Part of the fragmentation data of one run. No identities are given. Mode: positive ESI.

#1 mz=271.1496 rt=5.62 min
                  mz    RelativeIntensity
-----------------------------------------
             135.041                   87
             145.106                   84
             159.078                   81
             211.097                   93
             213.975                  102
             217.046                   87
             223.964                   99
             230.997                   81
             235.019                   87
             239.005                  121
             251.162                   83
             261.096                   99
             263.052                  103
             271.151                 1000

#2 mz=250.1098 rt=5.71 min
                  mz    RelativeIntensity
-----------------------------------------
             128.952                  121
             131.021                  127
             134.044                  322
             135.048                  119
             165.021                  141
             182.049                 1000
             191.055                  127
             194.043                  133
             198.961                  127
             210.993                  148
             226.156                  123
             229.077                  133
             229.126                  191
             250.114                  690

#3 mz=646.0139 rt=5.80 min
                  mz    RelativeIntensity
-----------------------------------------
             229.156                   36
             339.103                   39
             432.830                   40
             472.136                   47
             518.133                   56
             529.172                   38
             530.629                   37
             531.146                   67
             559.129                   40
             589.169                   50
             591.166                   52
             604.170                   47
             644.009                 1000
             646.022                   56

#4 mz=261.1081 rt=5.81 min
                  mz    RelativeIntensity
-----------------------------------------
             128.043                  126
             131.074                  169
             170.959                  154
             176.986                  161
             178.095                  139
             201.067                  137
             202.076                  191
             212.958                  133
             239.027                  129
             240.939                  126
             241.152                  131
             244.115                  126
             259.138                  126
             261.107                 1000

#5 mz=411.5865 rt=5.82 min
                  mz    RelativeIntensity
-----------------------------------------
             166.985                  155
             248.064                  179
             249.069                  104
             257.075                  130
             269.067                  260
             272.072                  108
             278.078                  288
             279.079                  117
             287.079                  118
             362.068                  148
             391.074                 1000
             392.078                  271
             399.087                  133
             400.080                  700

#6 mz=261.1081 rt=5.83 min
                  mz    RelativeIntensity
-----------------------------------------
             120.920                  135
             130.068                  128
             142.933                  111
             167.089                  108
             174.995                  124
             191.019                  108
             194.037                  155
             209.000                  122
             214.934                  113
             228.099                  130
             236.046                  124
             236.847                  113
             238.944                  142
             261.109                 1000

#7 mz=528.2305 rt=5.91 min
                  mz    RelativeIntensity
-----------------------------------------
             192.063                  131
             194.079                  201
             209.101                  138
             213.943                  156
             253.137                  134
             257.015                  131
             313.113                  145
             326.955                  170
             337.321                  156
             375.154                 1000
             376.159                  561
             391.072                  163
             430.160                  140
             509.224                  143

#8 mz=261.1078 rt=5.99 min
                  mz    RelativeIntensity
-----------------------------------------
             101.945                   44
             115.965                   57
             145.049                   47
             160.994                   57
             173.016                   48
             189.954                   47
             193.003                   66
             196.039                   58
             197.049                   53
             202.979                   44
             219.976                   50
             229.994                   53
             240.041                   59
             261.109                 1000

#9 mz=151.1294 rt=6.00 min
                  mz    RelativeIntensity
-----------------------------------------
              92.990                   39
              93.057                   36
             107.090                   36
             110.974                   81
             120.079                  143
             121.084                   40
             132.003                   41
             134.095                  475
             135.104                 1000
             136.105                  374
             139.008                   59
             141.959                   41
             146.093                   42
             151.131                  273

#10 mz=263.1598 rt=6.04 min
                  mz    RelativeIntensity
-----------------------------------------
             102.022                  287
             116.931                  271
             136.083                  250
             167.027                  258
             177.140                  250
             184.997                  209
             185.103                  242
             186.051                  275
             194.007                  266
             214.216                  262
             247.132                  213
             256.961                  336
             261.112                  262
             263.160                 1000

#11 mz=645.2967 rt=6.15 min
                  mz    RelativeIntensity
-----------------------------------------
             144.074                  850
             279.821                  816
             298.136                  966
             338.213                  678
             346.191                  724
             372.459                  793
             415.230                  735
             435.102                  782
             512.143                  828
             516.381                  782
             553.888                  713
             564.510                  804
             589.170                  747
             617.143                 1000

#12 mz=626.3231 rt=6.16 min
                  mz    RelativeIntensity
-----------------------------------------
             183.149                  426
             188.048                  184
             273.135                  677
             301.140                  255
             326.208                  454
             397.006                  159
             398.176                  242
             416.971                  162
             456.991                  189
             511.264                  221
             512.268                  206
             541.006                  223
             623.032                 1000
             624.029                  551

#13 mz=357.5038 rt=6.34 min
                  mz    RelativeIntensity
-----------------------------------------
             116.058                  252
             119.084                  262
             165.974                  337
             167.995                  670
             169.995                  262
             189.000                  384
             190.015                  384
             199.964                  871
             220.971                  313
             235.166                  272
             236.057                  714
             243.966                  299
             247.982                 1000
             304.043                  354

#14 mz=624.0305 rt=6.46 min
                  mz    RelativeIntensity
-----------------------------------------
             274.929                   36
             309.949                   28
             351.959                   34
             393.971                   53
             413.975                   48
             415.972                   50
             455.988                   47
             475.994                   41
             477.989                   74
             540.007                  106
             541.003                   26
             558.015                   42
             622.030                 1000
             624.036                   37

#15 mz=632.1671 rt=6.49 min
                  mz    RelativeIntensity
-----------------------------------------
             202.042                  167
             254.139                  145
             449.113                  186
             451.926                  162
             505.943                  155
             526.041                  172
             544.175                  159
             551.021                  147
             571.157                  157
             573.153                  379
             584.796                  150
             603.168                  290
             629.267                  237
             632.171                 1000

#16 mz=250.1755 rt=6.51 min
                  mz    RelativeIntensity
-----------------------------------------
             123.112                   99
             157.012                   94
             163.049                   94
             165.160                   74
             177.997                   76
             197.010                   79
             205.017                   81
             207.063                   82
             230.006                   85
             230.172                  100
             231.142                  101
             236.107                  113
             248.187                   81
             250.178                 1000

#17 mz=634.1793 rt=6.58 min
                  mz    RelativeIntensity
-----------------------------------------
             322.097                  116
             387.883                  104
             426.823                  109
             465.738                  109
             503.921                  125
             518.133                  128
             553.242                  104
             573.153                  353
             575.167                  297
             576.171                  109
             603.159                  128
             617.218                  121
             632.175                  186
             634.181                 1000

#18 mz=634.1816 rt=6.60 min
                  mz    RelativeIntensity
-----------------------------------------
             267.115                  106
             387.150                  106
             419.022                  101
             513.067                  108
             516.137                  162
             518.136                  226
             519.153                  103
             573.162                  191
             575.172                  666
             576.173                  250
             591.166                  226
             617.169                  103
             632.168                  862
             634.189                 1000

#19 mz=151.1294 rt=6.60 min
                  mz    RelativeIntensity
-----------------------------------------
              93.065                   36
             105.075                   43
             106.008                   40
             106.063                   40
             107.082                   36
             109.091                   45
             110.008                   39
             120.079                  165
             132.011                   42
             132.085                   37
             134.095                  367
             135.104                 1000
             136.105                  321
             151.130                  256

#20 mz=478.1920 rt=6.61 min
                  mz    RelativeIntensity
-----------------------------------------
             247.097                   84
             250.178                 1000
             251.179                  141
             264.924                  106
             271.105                   95
             291.109                   95
             297.124                  113
             298.944                   82
             318.155                   84
             372.993                   93
             408.191                   87
             433.162                   84
             475.708                   82
             478.197                  181

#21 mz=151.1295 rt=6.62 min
                  mz    RelativeIntensity
-----------------------------------------
              90.970                   35
              91.052                   48
             105.035                   49
             107.072                   34
             108.081                   34
             110.006                   47
             120.080                   69
             121.093                   36
             134.096                  309
             135.104                 1000
             136.107                  185
             137.107                   37
             138.092                   37
             151.131                  239

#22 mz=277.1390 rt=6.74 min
                  mz    RelativeIntensity
-----------------------------------------
              99.983                   83
             109.000                   96
             149.155                   85
             170.988                   83
             178.956                   91
             183.986                  109
             192.986                   97
             210.953                   90
             219.083                   76
             229.216                   79
             235.071                   93
             266.965                   80
             275.167                  102
             277.140                 1000

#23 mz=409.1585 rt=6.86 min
                  mz    RelativeIntensity
-----------------------------------------
             135.006                  140
             153.042                  135
             174.054                  152
             206.945                  133
             248.934                  138
             248.972                  140
             254.104                  157
             270.734                  164
             319.982                  140
             323.227                  140
             343.110                  181
             355.083                  145
             389.204                  143
             409.161                 1000

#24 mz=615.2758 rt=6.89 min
                  mz    RelativeIntensity
-----------------------------------------
             115.034                  303
             343.128                  422
             495.194                  455
             500.127                  412
             501.141                  412
             538.650                  308
             551.577                  308
             556.679                  318
             557.160                  422
             559.139                 1000
             560.143                  474
             568.227                  336
             583.262                  796
             584.259                  777

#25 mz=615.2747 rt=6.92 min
                  mz    RelativeIntensity
-----------------------------------------
             166.092                   82
             304.124                   64
             321.058                   72
             356.893                   65
             374.144                   64
             391.147                   66
             424.803                   69
             557.221                   67
             559.141                 1000
             560.146                  104
             563.159                   85
             583.246                  142
             585.259                   69
             615.283                   74

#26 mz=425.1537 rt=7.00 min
                  mz    RelativeIntensity
-----------------------------------------
             125.982                  146
             172.041                  128
             175.119                  159
             204.086                  117
             206.945                  117
             288.325                  119
             295.202                  121
             355.402                  115
             355.972                  138
             376.982                  119
             397.133                  140
             400.978                  123
             418.892                  128
             425.157                 1000

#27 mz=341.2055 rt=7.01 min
                  mz    RelativeIntensity
-----------------------------------------
             105.034                  186
             149.953                   96
             225.050                   96
             231.134                   97
             240.232                 1000
             248.903                  122
             251.102                  141
             268.979                  166
             274.900                   94
             280.038                  106
             300.995                   97
             305.041                  122
             320.984                   97
             339.165                  117

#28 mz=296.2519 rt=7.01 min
                  mz    RelativeIntensity
-----------------------------------------
             144.042                   67
             152.076                   66
             159.086                   78
             184.948                   67
             203.062                   62
             221.129                   63
             233.028                   78
             233.186                   67
             236.116                   66
             243.960                   80
             246.913                   60
             258.248                   61
             272.936                   70
             296.254                 1000

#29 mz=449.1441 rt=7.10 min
                  mz    RelativeIntensity
-----------------------------------------
             118.070                  105
             142.068                   97
             147.117                  100
             172.117                  103
             202.081                  100
             228.123                   97
             278.996                   99
             287.956                  120
             296.972                  108
             337.022                  423
             338.026                  290
             393.086                 1000
             394.088                  151
             449.149                   96

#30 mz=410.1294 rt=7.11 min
                  mz    RelativeIntensity
-----------------------------------------
             116.052                  215
             166.986                  130
             172.111                  122
             211.219                  138
             224.904                  157
             229.047                  163
             255.744                  122
             321.183                  126
             344.117                  182
             359.248                  200
             382.092                  120
             395.817                  124
             408.408                  124
             410.129                 1000

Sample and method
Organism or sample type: Fusobacterium nucleatum
Acquired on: maXis
Preparation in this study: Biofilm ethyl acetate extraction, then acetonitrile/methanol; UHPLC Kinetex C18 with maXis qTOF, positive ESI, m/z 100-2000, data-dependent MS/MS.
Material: biofilm extract
Project: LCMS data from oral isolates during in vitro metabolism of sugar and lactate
